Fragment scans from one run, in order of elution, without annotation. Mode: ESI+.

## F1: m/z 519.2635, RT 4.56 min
479.269 ... 100; 519.259 ... 65
480.269 ... 32; 481.272 ... 7
337.091 ... 6; 517.372 ... 5

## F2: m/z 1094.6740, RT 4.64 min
1094.669 ... 100; 752.491 ... 40
512.278 ... 31; 753.492 ... 19
1076.661 ... 18; 712.486 ... 17
730.504 ... 13; 1077.671 ... 12
467.264 ... 8; 725.427 ... 8
850.495 ... 8; 379.263 ... 8
1058.641 ... 8; 289.146 ... 8

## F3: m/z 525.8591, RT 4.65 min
524.335 ... 100; 342.196 ... 34
275.121 ... 33; 523.357 ... 30
465.328 ... 30; 199.178 ... 27
409.277 ... 26; 352.240 ... 24
524.008 ... 24; 368.346 ... 19
370.257 ... 18; 455.279 ... 18
523.635 ... 17; 186.143 ... 16

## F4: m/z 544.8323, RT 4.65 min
544.829 ... 100; 488.284 ... 14
368.354 ... 11; 495.805 ... 10
495.297 ... 8; 373.744 ... 8
366.790 ... 8; 479.264 ... 8
496.301 ... 8; 431.742 ... 7
369.202 ... 7; 477.277 ... 7
321.110 ... 7; 525.280 ... 7

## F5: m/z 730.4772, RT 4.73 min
730.482 ... 100; 596.285 ... 12
728.502 ... 7; 727.471 ... 7
686.436 ... 5; 685.445 ... 4
341.244 ... 4; 273.955 ... 4
597.306 ... 2

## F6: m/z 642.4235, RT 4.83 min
642.425 ... 100; 640.420 ... 2
577.328 ... 2; 639.547 ... 2
639.407 ... 2; 640.907 ... 1
601.438 ... 1

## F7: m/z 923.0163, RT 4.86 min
923.008 ... 100; 789.989 ... 71
677.971 ... 57; 565.968 ... 37
321.938 ... 35; 678.975 ... 27
790.982 ... 25; 863.496 ... 20
329.250 ... 18; 864.485 ... 18
545.962 ... 17; 454.926 ... 17
173.989 ... 16; 256.965 ... 16

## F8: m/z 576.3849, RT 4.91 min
576.384 ... 100; 537.414 ... 2
150.122 ... 2; 537.315 ... 2
534.345 ... 1; 535.334 ... 1
574.459 ... 1; 477.329 ... 1
546.116 ... 1; 519.191 ... 1
573.531 ... 1; 573.847 ... 1
329.109 ... 1; 538.319 ... 1

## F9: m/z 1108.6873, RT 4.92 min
1108.683 ... 100; 1087.688 ... 10
1086.715 ... 6

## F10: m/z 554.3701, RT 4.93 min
554.369 ... 100; 551.322 ... 10
552.329 ... 4; 552.528 ... 2
551.855 ... 1; 495.295 ... 1
551.617 ... 1; 270.274 ... 1
313.198 ... 1; 496.311 ... 1
502.295 ... 1; 552.843 ... 1
509.726 ... 1; 552.094 ... 1

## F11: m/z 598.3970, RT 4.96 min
598.390 ... 100; 554.342 ... 17
596.581 ... 15; 595.377 ... 13
553.340 ... 13; 145.088 ... 9
340.352 ... 9; 386.809 ... 8
596.395 ... 8; 226.948 ... 8
413.260 ... 7; 532.845 ... 7
594.567 ... 7; 595.163 ... 7

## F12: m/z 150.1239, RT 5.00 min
150.123 ... 100; 135.098 ... 62
134.091 ... 11; 136.100 ... 5

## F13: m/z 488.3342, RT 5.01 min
488.333 ... 100; 485.362 ... 5
485.799 ... 5; 449.290 ... 4
486.502 ... 4; 451.291 ... 4
447.286 ... 3; 445.303 ... 3
226.952 ... 3; 443.308 ... 3
484.299 ... 3; 450.786 ... 2
330.890 ... 2; 448.286 ... 2

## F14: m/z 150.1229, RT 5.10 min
150.123 ... 100; 135.098 ... 70
134.091 ... 10; 136.100 ... 6

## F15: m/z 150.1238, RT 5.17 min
150.124 ... 100; 135.099 ... 55
134.091 ... 8; 136.102 ... 4

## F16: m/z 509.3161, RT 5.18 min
509.321 ... 100; 465.310 ... 40
441.319 ... 17; 507.332 ... 14
469.361 ... 9; 467.335 ... 9
466.328 ... 7; 483.313 ... 7
371.159 ... 7; 384.819 ... 6
470.355 ... 6; 471.382 ... 5
468.349 ... 4; 506.475 ... 4

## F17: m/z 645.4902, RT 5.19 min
645.488 ... 100; 601.339 ... 14
605.470 ... 9; 607.483 ... 8
510.274 ... 8; 594.906 ... 7
136.102 ... 6; 371.150 ... 6
602.354 ... 6; 642.439 ... 5
643.332 ... 5; 600.312 ... 4

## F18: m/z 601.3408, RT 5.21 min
328.163 ... 100; 329.169 ... 18
599.334 ... 15; 330.166 ... 7
563.424 ... 4

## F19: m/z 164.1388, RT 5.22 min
164.138 ... 100; 149.114 ... 26
135.097 ... 16; 134.090 ... 13
148.106 ... 9; 162.108 ... 6
150.115 ... 5

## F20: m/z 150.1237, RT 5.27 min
150.123 ... 100; 135.099 ... 69
134.090 ... 7; 136.100 ... 5

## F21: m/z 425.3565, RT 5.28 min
423.325 ... 100; 407.285 ... 6

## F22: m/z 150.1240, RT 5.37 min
150.122 ... 100; 135.098 ... 58
134.089 ... 11; 136.101 ... 5

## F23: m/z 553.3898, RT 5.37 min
553.390 ... 100; 550.624 ... 19
551.369 ... 12; 551.628 ... 7
546.967 ... 4; 465.380 ... 4
311.297 ... 3

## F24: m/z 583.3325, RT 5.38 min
497.274 ... 100; 583.328 ... 66
498.281 ... 36; 539.320 ... 33
441.216 ... 18; 540.321 ... 9
581.367 ... 8; 499.281 ... 7
330.883 ... 7; 442.217 ... 6
580.345 ... 5; 481.266 ... 5
150.125 ... 4

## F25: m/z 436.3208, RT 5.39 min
436.318 ... 100; 433.362 ... 12

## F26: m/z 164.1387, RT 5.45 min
164.139 ... 100; 149.113 ... 55
135.098 ... 28; 134.091 ... 14
148.103 ... 10; 121.084 ... 5
150.119 ... 4

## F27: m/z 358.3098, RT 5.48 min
358.311 ... 100; 356.290 ... 6
343.286 ... 5; 342.271 ... 4

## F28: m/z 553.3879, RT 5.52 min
497.280 ... 100; 498.283 ... 35
441.217 ... 20; 550.628 ... 11
499.287 ... 7; 442.217 ... 6
551.632 ... 6

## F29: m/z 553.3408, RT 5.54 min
497.279 ... 100; 498.284 ... 26
550.632 ... 16; 441.216 ... 16
551.635 ... 7; 499.286 ... 7

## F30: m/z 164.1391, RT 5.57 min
164.141 ... 100; 135.098 ... 36
149.115 ... 32; 134.093 ... 25
148.108 ... 17; 136.101 ... 16
150.118 ... 6; 162.121 ... 4

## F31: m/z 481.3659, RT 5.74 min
481.371 ... 100; 263.200 ... 17
313.183 ... 10; 264.199 ... 3
312.173 ... 2; 479.374 ... 2
314.182 ... 1; 478.290 ... 1
439.352 ... 1; 315.189 ... 1

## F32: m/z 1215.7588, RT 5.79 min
553.393 ... 100; 313.183 ... 52
554.397 ... 25; 314.188 ... 7
685.438 ... 6; 686.442 ... 6
555.390 ... 5

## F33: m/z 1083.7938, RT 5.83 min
313.182 ... 100; 553.393 ... 86
554.397 ... 28; 314.186 ... 17
555.398 ... 10; 263.200 ... 4
315.181 ... 4

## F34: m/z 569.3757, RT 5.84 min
226.948 ... 100; 567.459 ... 59
401.197 ... 57; 122.091 ... 41
322.855 ... 36; 312.329 ... 33
158.964 ... 32; 284.168 ... 31
409.410 ... 29; 567.290 ... 20
529.378 ... 20

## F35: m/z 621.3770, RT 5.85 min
313.184 ... 100; 553.391 ... 49
554.399 ... 16; 314.190 ... 14
311.292 ... 14; 150.125 ... 12
618.541 ... 9; 555.398 ... 8
619.425 ... 8; 340.359 ... 7
315.166 ... 6; 581.475 ... 6
263.191 ... 5

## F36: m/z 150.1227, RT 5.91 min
150.121 ... 100; 135.097 ... 62
134.089 ... 8; 136.099 ... 6

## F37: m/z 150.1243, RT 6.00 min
150.123 ... 100; 135.099 ... 67
134.090 ... 11; 136.102 ... 8

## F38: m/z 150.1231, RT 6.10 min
150.123 ... 100; 135.098 ... 52
134.089 ... 8; 136.101 ... 6

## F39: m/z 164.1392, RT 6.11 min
164.138 ... 100; 149.114 ... 22
135.099 ... 16; 134.086 ... 12
150.117 ... 9; 148.110 ... 6
162.127 ... 3

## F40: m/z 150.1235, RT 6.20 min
150.121 ... 100; 135.097 ... 53
134.089 ... 8; 136.098 ... 5

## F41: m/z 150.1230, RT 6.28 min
150.123 ... 100; 135.098 ... 61
136.100 ... 7; 134.090 ... 7
120.072 ... 3

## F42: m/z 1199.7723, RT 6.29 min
1199.773 ... 100; 1197.757 ... 48
1195.744 ... 19; 1196.745 ... 14
259.165 ... 13; 921.581 ... 11
922.582 ... 6; 219.172 ... 6
897.582 ... 5; 919.561 ... 5
899.597 ... 4; 898.581 ... 3
920.559 ... 3; 923.599 ... 3

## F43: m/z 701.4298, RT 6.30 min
701.426 ... 100; 226.954 ... 22
244.143 ... 10; 645.361 ... 9
589.301 ... 7; 629.333 ... 6
617.368 ... 6; 632.381 ... 5
698.390 ... 5; 698.662 ... 4

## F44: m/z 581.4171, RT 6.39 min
341.214 ... 100; 313.182 ... 71
581.424 ... 48; 314.185 ... 20
342.217 ... 19; 315.184 ... 8
474.316 ... 7; 291.229 ... 6
343.210 ... 5; 340.216 ... 4

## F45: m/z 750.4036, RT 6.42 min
709.382 ... 100; 711.383 ... 71
710.389 ... 55; 712.386 ... 25
164.137 ... 13; 226.956 ... 6
746.528 ... 6

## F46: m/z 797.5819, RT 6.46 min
797.589 ... 100; 150.124 ... 11
570.444 ... 4; 588.705 ... 4
794.738 ... 2

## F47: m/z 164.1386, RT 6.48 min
164.140 ... 100; 135.101 ... 45
149.114 ... 23; 134.088 ... 21
121.083 ... 4

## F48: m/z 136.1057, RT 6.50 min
136.106 ... 100; 121.081 ... 33
120.073 ... 9; 134.089 ... 5

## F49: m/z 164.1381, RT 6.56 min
164.140 ... 100; 149.115 ... 63
135.097 ... 38; 134.091 ... 22
148.109 ... 5

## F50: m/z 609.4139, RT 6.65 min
609.413 ... 100; 441.221 ... 3
479.257 ... 3; 369.209 ... 2
442.225 ... 2; 565.411 ... 2
578.399 ... 1; 607.252 ... 1
497.255 ... 1; 426.799 ... 1
158.961 ... 1

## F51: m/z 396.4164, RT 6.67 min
396.416 ... 100; 340.346 ... 17
284.290 ... 4; 341.357 ... 4
394.335 ... 2; 130.147 ... 2

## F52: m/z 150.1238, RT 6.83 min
150.122 ... 100; 135.098 ... 56
134.089 ... 9; 136.101 ... 5

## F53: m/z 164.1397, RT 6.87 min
164.138 ... 100; 149.114 ... 35
135.098 ... 31; 134.091 ... 17
148.098 ... 8; 136.102 ... 3

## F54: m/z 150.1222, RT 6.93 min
150.123 ... 100; 135.098 ... 53
136.101 ... 8; 134.090 ... 7

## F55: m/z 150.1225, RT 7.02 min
150.122 ... 100; 135.098 ... 51
134.089 ... 9; 136.100 ... 6
120.072 ... 3

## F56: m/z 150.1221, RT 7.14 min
150.122 ... 100; 135.096 ... 50
136.101 ... 6; 134.097 ... 5

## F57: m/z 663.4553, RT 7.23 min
495.263 ... 100; 439.200 ... 69
551.327 ... 42; 383.138 ... 33
496.266 ... 31; 440.205 ... 16
607.385 ... 16; 327.076 ... 15
552.329 ... 15; 384.144 ... 8
608.396 ... 8; 497.271 ... 7
553.328 ... 5

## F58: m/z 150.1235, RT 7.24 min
150.123 ... 100; 135.098 ... 66
136.101 ... 12; 134.089 ... 7

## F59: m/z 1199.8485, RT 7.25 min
537.391 ... 100; 685.435 ... 45
538.396 ... 37; 686.436 ... 17
539.399 ... 11; 687.440 ... 7

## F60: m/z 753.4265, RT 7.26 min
685.434 ... 100; 686.435 ... 50
687.436 ... 13; 688.450 ... 4

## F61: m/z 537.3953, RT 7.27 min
537.391 ... 100; 498.379 ... 3
519.501 ... 2; 265.957 ... 2
535.420 ... 2; 371.202 ... 1

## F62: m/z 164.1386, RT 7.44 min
164.140 ... 100; 149.115 ... 40
135.096 ... 26; 134.090 ... 22
150.120 ... 11; 136.099 ... 7
148.107 ... 6; 162.121 ... 4

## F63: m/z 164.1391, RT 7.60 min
164.139 ... 100; 149.112 ... 39
135.098 ... 31; 134.089 ... 14
150.118 ... 4

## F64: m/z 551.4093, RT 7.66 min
551.412 ... 100; 509.368 ... 4
145.965 ... 3; 549.424 ... 2
230.927 ... 2; 510.390 ... 2
383.227 ... 2

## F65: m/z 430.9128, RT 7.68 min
428.387 ... 100; 429.390 ... 45
158.959 ... 18; 226.952 ... 8
413.355 ... 5; 216.964 ... 5
261.131 ... 5

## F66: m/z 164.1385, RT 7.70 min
164.138 ... 100; 149.114 ... 34
135.097 ... 20; 134.088 ... 11
150.116 ... 9

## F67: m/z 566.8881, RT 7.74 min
226.948 ... 100; 158.959 ... 34
525.401 ... 16; 523.405 ... 12
430.901 ... 10; 526.412 ... 10
362.917 ... 9; 527.433 ... 8
564.449 ... 6; 294.926 ... 6
528.477 ... 5

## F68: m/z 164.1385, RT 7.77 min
164.142 ... 100; 149.117 ... 39
135.100 ... 29; 134.089 ... 26
148.107 ... 7; 120.078 ... 4

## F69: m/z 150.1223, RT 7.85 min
150.123 ... 100; 135.098 ... 54
136.102 ... 9; 134.089 ... 7

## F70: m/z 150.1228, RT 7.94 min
150.123 ... 100; 135.098 ... 55
136.099 ... 7; 134.090 ... 7

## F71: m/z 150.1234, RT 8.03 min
150.124 ... 100; 135.100 ... 58
136.103 ... 8; 134.091 ... 7
120.071 ... 4

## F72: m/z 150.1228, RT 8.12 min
150.123 ... 100; 135.098 ... 43
134.090 ... 7; 136.102 ... 7
120.072 ... 3

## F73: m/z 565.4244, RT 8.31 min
565.424 ... 100; 226.953 ... 6
158.961 ... 3; 369.207 ... 1
395.852 ... 1; 227.953 ... 1
523.382 ... 1; 322.890 ... 1
563.385 ... 1

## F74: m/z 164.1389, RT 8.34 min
164.139 ... 100; 149.116 ... 71
135.100 ... 33; 134.093 ... 15
150.113 ... 11; 148.108 ... 10
162.105 ... 9; 146.086 ... 6
136.102 ... 5

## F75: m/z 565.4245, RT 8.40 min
565.425 ... 100; 226.948 ... 48
158.962 ... 19; 525.443 ... 5

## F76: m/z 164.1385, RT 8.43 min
164.138 ... 100; 149.113 ... 24
135.095 ... 20; 134.091 ... 10
148.110 ... 4; 147.074 ... 4
150.121 ... 3

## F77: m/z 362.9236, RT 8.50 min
158.956 ... 100

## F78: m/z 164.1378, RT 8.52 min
164.140 ... 100; 149.115 ... 46
134.090 ... 32; 135.099 ... 23
150.120 ... 6; 136.105 ... 4

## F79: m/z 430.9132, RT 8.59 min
158.958 ... 100; 226.948 ... 37
428.229 ... 20; 428.734 ... 11
429.327 ... 7; 311.290 ... 5
159.959 ... 4

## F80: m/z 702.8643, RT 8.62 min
226.950 ... 100; 158.959 ... 53
362.920 ... 14; 434.875 ... 10
588.751 ... 9; 227.951 ... 8
242.917 ... 8; 228.953 ... 7
452.806 ... 6; 699.351 ... 6
430.906 ... 6; 670.363 ... 6
150.119 ... 5; 670.864 ... 5

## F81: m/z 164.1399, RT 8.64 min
164.139 ... 100; 134.089 ... 24
135.097 ... 23; 149.113 ... 22
121.082 ... 5; 136.105 ... 5
148.109 ... 5

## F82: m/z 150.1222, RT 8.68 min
150.122 ... 100; 135.097 ... 45
134.090 ... 8; 136.101 ... 7
121.079 ... 2

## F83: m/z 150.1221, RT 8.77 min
150.121 ... 100; 135.097 ... 65
134.089 ... 8; 136.099 ... 4
134.936 ... 3

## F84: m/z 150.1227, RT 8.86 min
150.122 ... 100; 135.098 ... 56
134.088 ... 7; 136.103 ... 6
120.075 ... 4

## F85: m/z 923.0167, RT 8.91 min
677.980 ... 100; 789.994 ... 83
923.018 ... 73; 565.959 ... 59
453.940 ... 44; 321.928 ... 25
319.926 ... 23; 433.946 ... 22
545.946 ... 20; 791.015 ... 19
175.979 ... 19; 543.959 ... 19
454.930 ... 16; 299.923 ... 15

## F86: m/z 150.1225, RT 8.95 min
150.122 ... 100; 135.097 ... 58
134.090 ... 7; 136.101 ... 3

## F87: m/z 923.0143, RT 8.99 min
923.010 ... 100; 677.974 ... 89
789.977 ... 88; 565.958 ... 48
321.923 ... 32; 433.938 ... 24
453.958 ... 23; 566.952 ... 19
563.971 ... 16; 523.950 ... 13
431.947 ... 12; 454.921 ... 12
545.957 ... 11; 342.925 ... 10

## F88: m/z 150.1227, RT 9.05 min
150.124 ... 100; 135.097 ... 63
136.095 ... 6; 134.092 ... 5

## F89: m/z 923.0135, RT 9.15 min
923.003 ... 100; 789.985 ... 66
677.975 ... 61; 565.955 ... 51
790.988 ... 38; 453.932 ... 20
341.930 ... 17; 451.966 ... 13
319.929 ... 12; 250.908 ... 12
678.983 ... 12; 545.944 ... 11
433.936 ... 10; 454.930 ... 10

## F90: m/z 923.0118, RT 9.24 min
923.006 ... 100; 677.971 ... 69
789.984 ... 55; 565.957 ... 33
321.930 ... 23; 545.958 ... 14
454.928 ... 12; 790.993 ... 12
341.935 ... 11; 657.957 ... 10
362.923 ... 10; 678.964 ... 10
451.952 ... 9; 563.971 ... 9

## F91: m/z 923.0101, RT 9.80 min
923.016 ... 100; 677.977 ... 85
789.987 ... 67; 453.948 ... 32
565.967 ... 32; 678.979 ... 24
808.001 ... 23; 321.927 ... 22
319.930 ... 21; 431.953 ... 20
675.970 ... 19; 566.964 ... 18
790.988 ... 18; 413.931 ... 17

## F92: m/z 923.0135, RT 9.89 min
923.008 ... 100; 789.988 ... 93
677.976 ... 93; 565.960 ... 64
451.949 ... 28; 433.941 ... 23
321.930 ... 21; 453.947 ... 21
657.960 ... 19; 543.964 ... 19
250.906 ... 19; 431.937 ... 19
361.939 ... 17; 322.941 ... 15

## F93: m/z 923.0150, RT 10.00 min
789.989 ... 100; 923.006 ... 89
677.972 ... 66; 565.956 ... 28
453.952 ... 24; 250.911 ... 24
678.978 ... 21; 431.953 ... 18
321.934 ... 16; 790.989 ... 14
433.938 ... 12; 566.933 ... 12
454.930 ... 12; 563.954 ... 12

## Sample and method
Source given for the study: Multiple
MS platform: micrOTOF-Q II
Preparation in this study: Ethyl acetate extracts of isolate cultures; LC-MS on micrOTOF-Q II.
Sample: strain: isolate 211; extract: ethyl acetate
